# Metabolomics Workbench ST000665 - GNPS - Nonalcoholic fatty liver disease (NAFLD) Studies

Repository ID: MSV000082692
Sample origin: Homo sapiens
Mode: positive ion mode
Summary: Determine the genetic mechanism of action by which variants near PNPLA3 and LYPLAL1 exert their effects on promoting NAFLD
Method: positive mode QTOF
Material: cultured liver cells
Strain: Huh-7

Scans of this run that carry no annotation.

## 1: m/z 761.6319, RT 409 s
mz,int
86.0978,5
125.0000,11
184.0730,100
184.8510,5
184.8668,3
184.9628,6
185.0753,38
186.1332,2
496.3383,3
497.3418,4
505.3463,2
578.5208,3
759.1470,20

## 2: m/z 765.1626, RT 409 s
mz,int
86.0973,3
124.9987,6
184.0733,100
185.0770,58
186.0784,50
187.0820,11
188.0839,2
479.3336,2
504.3434,2
578.5219,3
623.5077,3
624.4979,3
749.5819,4
760.5875,6
761.5920,42
762.1468,5
762.6063,3

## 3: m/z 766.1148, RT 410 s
mz,int
184.0739,4
185.0765,2
186.0780,3
339.2896,5
341.3059,4
625.5176,100
760.5895,3
761.5967,2

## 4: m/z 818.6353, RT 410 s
mz,int
184.0737,16
677.5512,20
760.5859,100
810.6017,3
818.6309,13

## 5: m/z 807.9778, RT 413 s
mz,int
184.0727,66
185.0759,5
603.5306,3
625.5104,5
666.5403,2
749.5079,8
749.5839,16
760.5865,3
761.5809,4
786.5970,97
787.6012,100
788.6024,24

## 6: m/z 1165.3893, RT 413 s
mz,int
184.0727,20
734.5739,3
748.5856,23
749.5873,22
750.6009,6
760.5805,100
761.5857,29
762.5932,6
775.6013,4
782.5671,12
783.5624,7
784.5691,10
784.6005,5
786.5976,48
787.6001,31
788.5978,9
808.5876,4
809.5800,7
810.5970,34
811.5907,3

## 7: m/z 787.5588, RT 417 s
mz,int
86.0975,4
125.0000,9
184.0727,100
184.8503,3
184.9631,7
185.0753,36
505.3462,3
522.3530,4
523.3571,5
604.5371,3
785.0794,18

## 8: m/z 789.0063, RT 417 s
mz,int
86.0975,2
124.9993,5
184.0732,100
185.0759,33
186.0770,13
774.6003,3
786.0750,4
786.5992,3

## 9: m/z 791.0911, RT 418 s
mz,int
124.9983,5
164.0070,5
184.0725,100
185.0767,43
186.0777,50
187.0777,8
188.0792,4
339.2788,3
605.5480,9
606.5496,6
627.5410,4
628.5433,4
649.5179,28
649.5502,5
650.5158,20
651.5300,7
747.4855,10
748.4897,6
760.5848,5
775.6030,13
776.5956,4
782.5688,4
786.5862,5
786.6194,4
787.5942,13
788.6044,10

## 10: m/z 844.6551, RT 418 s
mz,int
184.0732,13
786.6003,100
844.6510,18

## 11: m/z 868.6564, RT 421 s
mz,int
184.0736,11
627.5346,3
628.5383,10
768.5550,2
769.5578,12
810.6004,100
868.6548,18

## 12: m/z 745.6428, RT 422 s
mz,int
184.0734,2
265.2535,3
602.6030,3
603.5349,21
604.5363,100

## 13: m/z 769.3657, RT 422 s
mz,int
203.1797,2
330.2797,2
331.2830,2
341.3054,17
342.3090,14
626.5249,3
627.5333,41
628.5351,100
629.5876,2
630.1805,5
767.0903,2

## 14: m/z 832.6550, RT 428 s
mz,int
184.0736,16
649.5141,3
691.5646,5
773.5105,3
774.5989,100

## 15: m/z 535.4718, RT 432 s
mz,int
250.2516,2
251.2549,2
252.2680,9
253.2713,9
264.2688,95
265.2719,100
270.2779,2
282.2797,15
283.2833,14
505.5152,7
517.5188,24

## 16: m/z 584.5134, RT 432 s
mz,int
238.2250,3
283.2271,4
284.2303,6
285.2389,8
286.2466,7
287.2490,4
310.2458,3
311.2581,37
312.2614,62
313.2656,51
314.2765,10
315.2816,7
338.2784,2
339.2871,14
340.2927,22
341.2959,19
547.4705,3
548.4709,3
549.4792,100
566.5450,2
567.4901,8
584.5147,48

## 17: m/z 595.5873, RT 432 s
mz,int
59.0626,26
254.2478,1
281.2955,1
282.2814,2
285.2435,1
295.2293,1
296.2304,1
297.2419,1
299.3046,1
309.2413,1
310.2463,2
310.3119,1
325.2730,5
326.2783,7
328.2946,1
339.2890,6
340.2947,7
537.5332,9
560.4753,14
578.4926,1
593.6710,1
593.6970,1
595.5870,100

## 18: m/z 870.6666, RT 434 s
mz,int
184.0735,12
812.6161,100
870.6668,18

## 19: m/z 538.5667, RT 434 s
mz,int
253.2634,9
254.2482,33
255.2512,24
271.2730,9
272.2766,9
281.2948,26
282.2821,100
283.2827,84
299.3056,26
300.3096,30
309.3256,9
310.3147,37
311.3144,36
327.3361,8
328.3403,13
520.5227,7
536.8201,3

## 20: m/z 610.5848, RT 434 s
mz,int
59.0625,4
309.2434,3
310.2466,5
311.2585,30
312.2621,49
313.2654,33
337.2743,16
338.2779,31
339.2822,33
340.2922,13
341.2967,11
537.5359,4
573.4870,2
574.4959,2
575.4948,100
593.5048,22

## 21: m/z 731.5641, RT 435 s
mz,int
116.9673,2
184.0732,22
185.0768,2
195.0358,33
537.5345,4
590.5310,3
591.5317,2
731.5735,100

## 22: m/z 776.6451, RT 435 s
mz,int
124.9996,3
184.0734,100
185.0764,36
186.0774,15
385.2744,10
392.2908,5
635.5396,3
774.1165,7

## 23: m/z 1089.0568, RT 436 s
mz,int
264.2674,3
282.2789,2
299.3055,2
534.5247,28
537.5353,100
552.5324,9
1089.0610,31

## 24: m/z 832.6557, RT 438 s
mz,int
184.0735,16
647.5935,2
691.5662,6
774.6005,100
832.6469,13

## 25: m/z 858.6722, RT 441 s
mz,int
184.0734,18
629.5490,6
630.5530,29
653.5532,4
675.5328,4
717.5845,6
759.5682,2
759.6146,2
770.5673,3
771.5697,25
800.6168,100
812.6169,3
813.5953,3
813.6229,11
858.6786,23

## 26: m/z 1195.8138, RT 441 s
mz,int
184.0724,6
185.0751,1
564.2191,2
675.3565,3
696.4921,2
729.2905,2
730.2841,1
730.3129,1
732.4128,3
762.6014,1
762.6564,1
763.5997,4
764.5934,4
764.6470,1
785.3556,2
786.3384,1
786.3715,3
788.6198,31
788.6595,3
789.6151,36
790.6270,19
791.6112,2
791.6475,1
810.6102,2
812.6162,28
813.6229,21
814.6254,10
814.6663,2
815.6278,6
841.4022,2
842.3920,1
842.4221,3
898.4868,3
954.5462,1
1178.7762,1
1195.8221,100

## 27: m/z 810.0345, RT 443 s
mz,int
184.0740,41
185.0770,4
605.5501,3
627.5334,6
668.5722,6
751.5278,9
788.6187,71
789.6188,100
790.6215,38

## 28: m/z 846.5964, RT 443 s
mz,int
184.0743,13
705.5817,7
788.6174,100

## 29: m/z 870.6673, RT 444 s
mz,int
184.0739,11
630.5544,5
771.5695,6
812.6170,100
870.6677,17

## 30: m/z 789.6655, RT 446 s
mz,int
86.0978,4
125.0001,11
166.0625,2
184.0731,100
184.8511,4
184.9629,7
185.0755,39
505.3459,2
524.3704,4
525.3740,5
606.5533,3
787.0904,21

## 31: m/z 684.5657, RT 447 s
mz,int
95.0881,1
121.1026,1
129.0714,1
135.1185,1
161.1347,1
171.1173,2
185.1335,2
201.1644,2
215.1804,1
219.2131,1
225.1630,1
237.2264,3
241.2001,1
255.2122,1
285.2280,1
293.2203,1
311.2588,41
313.2772,1
321.2601,5
337.2759,4
339.2894,20
361.2791,1
363.2905,6
365.3092,3
385.2762,3
411.3130,4
413.3088,17
429.0914,1
439.3410,3
467.3769,3
495.4414,3
597.4584,1
649.5204,13
649.5740,1
667.5325,34
684.5577,100

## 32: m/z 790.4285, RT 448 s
mz,int
86.0989,2
125.0010,5
184.0746,100
185.0775,46
186.0788,19
788.0848,10

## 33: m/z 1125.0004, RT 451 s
mz,int
285.2422,14
311.2589,13
313.2734,30
339.2920,9
523.4722,36
541.4873,6
549.4863,54
558.5089,25
567.4957,10
584.5229,100

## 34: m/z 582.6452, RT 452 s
mz,int
121.0989,4
133.0982,3
270.2395,5
282.2811,4
283.2269,8
299.2817,4
309.2422,15
311.2586,71
313.2747,100
337.2754,3
339.2930,22
547.4722,96
547.5245,6
565.4590,3
565.5635,11

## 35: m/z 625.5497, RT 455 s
mz,int
59.0630,36
59.0909,2
233.2208,2
237.2241,1
266.2405,1
299.2590,1
300.2625,5
301.2646,4
311.2585,2
312.2690,2
313.2663,2
324.2545,2
325.2669,3
326.2844,5
326.3176,2
327.2863,2
328.2978,3
337.2688,2
338.2825,1
339.2867,5
340.2998,3
341.2987,5
342.2957,4
352.2884,4
353.2718,4
353.2867,2
354.2746,8
366.2991,2
382.3017,3
548.4771,7
588.5128,2
590.5151,22
590.5441,4
608.5306,10
608.5872,3
625.5458,100

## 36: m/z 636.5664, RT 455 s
mz,int
121.1028,4
123.1177,3
135.1185,4
205.1946,4
206.1985,3
238.2296,3
270.2288,4
271.2421,9
272.2456,7
273.2487,3
287.2382,5
288.2432,8
289.2520,11
290.2570,11
291.2614,6
310.2499,3
311.2588,63
312.2633,100
313.2698,94
314.2767,46
315.2810,21
336.2642,3
337.2705,8
339.2911,17
340.2961,15
341.2978,11
361.2747,4
362.2796,8
363.2867,21
364.2934,28
365.2996,23
366.3083,4
367.3183,3
601.5135,98
618.5193,3
619.5227,79

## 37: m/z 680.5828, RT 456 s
mz,int
88.0774,11
439.2054,4
495.2661,24
551.3313,26
607.3906,35
663.4547,100
680.5834,24

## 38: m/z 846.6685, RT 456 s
mz,int
184.0743,14
661.6105,3
705.5806,12
788.6165,100
846.6609,22

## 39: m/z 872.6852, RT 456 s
mz,int
184.0739,12
731.5911,10
814.6325,100
872.6793,16

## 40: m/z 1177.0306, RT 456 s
mz,int
285.2439,2
311.2595,38
313.2751,31
337.2754,2
339.2906,41
549.4877,35
567.4998,8
575.5029,60
584.5253,50
593.5152,27
610.5393,100
1177.0312,13
